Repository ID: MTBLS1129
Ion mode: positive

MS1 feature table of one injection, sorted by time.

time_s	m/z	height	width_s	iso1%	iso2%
18	168.025	5.8e3	2	-	-
18	275.987	4.6e3	2	-	-
18	177.571	3.5e3	2	-	-
18	199.613	2.9e3	2	-	-
18	255.942	2.0e4	1	-	-
18	182.964	1.9e4	1	-	-
18	178.121	1.9e4	2	19	-
18	146.030	1.8e4	2	-	-
18	200.975	1.4e4	1	-	-
18	141.052	1.3e4	1	-	-
18	323.094	1.1e4	2	-	-
18	186.635	1.0e4	2	-	-
18	300.079	9.5e3	2	-	-
18	341.104	8.5e3	2	-	-
18	168.567	8.2e3	2	-	-
18	195.995	7.9e3	1	-	-
18	265.016	6.1e3	1	-	-
18	73.531	5.3e3	2	-	-
18	282.068	4.8e3	3	-	-
18	284.927	4.7e3	2	-	-
19	222.153	1.0e4	2	-	-
19	372.263	9.6e3	2	-	-
19	109.076	7.9e3	2	-	-
19	126.103	5.6e3	2	-	-
19	398.908	3.5e3	1	-	-
19	84.080	1.8e4	1	-	-
19	218.154	6.5e3	3	-	-
19	236.907	2.3e4	1	-	-
19	540.971	9.9e3	1	-	-
19	218.151	5.9e3	5	-	-
19	503.240	5.4e3	1	-	-
19	424.898	3.5e3	2	-	-
20	578.942	2.1e4	1	-	-
20	322.868	1.6e4	1	-	-
20	472.821	1.2e4	1	-	-
20	440.872	9.9e3	1	-	-
20	540.811	8.2e3	1	-	-
20	376.976	7.3e3	1	-	-
20	338.846	6.4e3	1	-	-
20	519.218	5.8e3	2	-	-
20	676.785	5.0e3	1	-	-
20	662.901	5.0e3	2	-	-
20	646.933	4.8e3	1	-	-
20	327.056	4.5e3	1	-	-
20	200.042	3.8e3	1	-	-
20	158.966	3.7e3	1	-	-
20	578.778	2.3e4	1	-	-
20	496.813	2.3e4	1	-	-
20	342.865	2.2e4	1	-	-
20	462.866	2.2e4	1	-	-
20	646.765	2.1e4	1	-	-
20	526.762	2.1e4	1	-	-
20	292.849	2.0e4	1	-	-
20	630.793	1.8e4	1	-	-
20	428.826	1.7e4	1	-	-
20	124.922	1.7e4	1	-	-
20	387.009	1.3e4	1	-	-
20	662.738	1.2e4	1	-	-
20	260.899	1.0e4	1	-	-
20	197.101	4.7e3	2	-	-
20	106.950	4.5e3	1	-	-
20	179.092	3.4e3	2	-	-
20	528.927	3.2e3	1	-	-
20	151.952	2.4e4	1	-	-
20	213.077	1.5e4	2	-	-
21	212.853	2.4e4	1	-	-
21	203.933	2.0e4	1	-	-
21	196.879	2.0e4	1	-	-
21	291.977	1.4e4	1	-	-
21	180.904	5.2e3	1	-	-
21	162.956	1.5e4	2	-	-
21	459.043	1.4e4	1	-	-
21	443.066	1.0e4	1	-	-
21	217.940	6.6e3	2	-	-
21	157.108	3.9e3	2	-	-
21	631.873	3.1e3	1	-	-
21	358.189	2.3e4	1	-	-
21	432.227	2.2e4	1	-	-
21	336.951	2.1e4	3	-	-
21	332.959	2.1e4	1	-	-
21	369.030	2.0e4	1	-	-
21	156.077	1.9e4	2	-	-
21	185.960	1.9e4	2	-	-
21	441.181	1.9e4	1	-	-
21	495.934	1.7e4	2	-	-
21	385.002	1.5e4	1	-	-
21	110.071	1.5e4	1	-	-
21	137.071	1.2e4	2	-	-
21	169.987	1.1e4	2	-	-
21	479.961	9.2e3	1	-	-
21	353.055	9.1e3	1	-	-
21	399.147	8.4e3	1	-	-
21	221.023	7.7e3	2	-	-
21	350.932	7.4e3	2	-	-
21	290.149	7.3e3	1	-	-
21	301.188	6.8e3	1	-	-
21	238.046	6.7e3	2	-	-
21	189.136	6.6e3	1	-	-
21	499.928	5.9e3	2	-	-
21	514.343	5.1e3	1	-	-
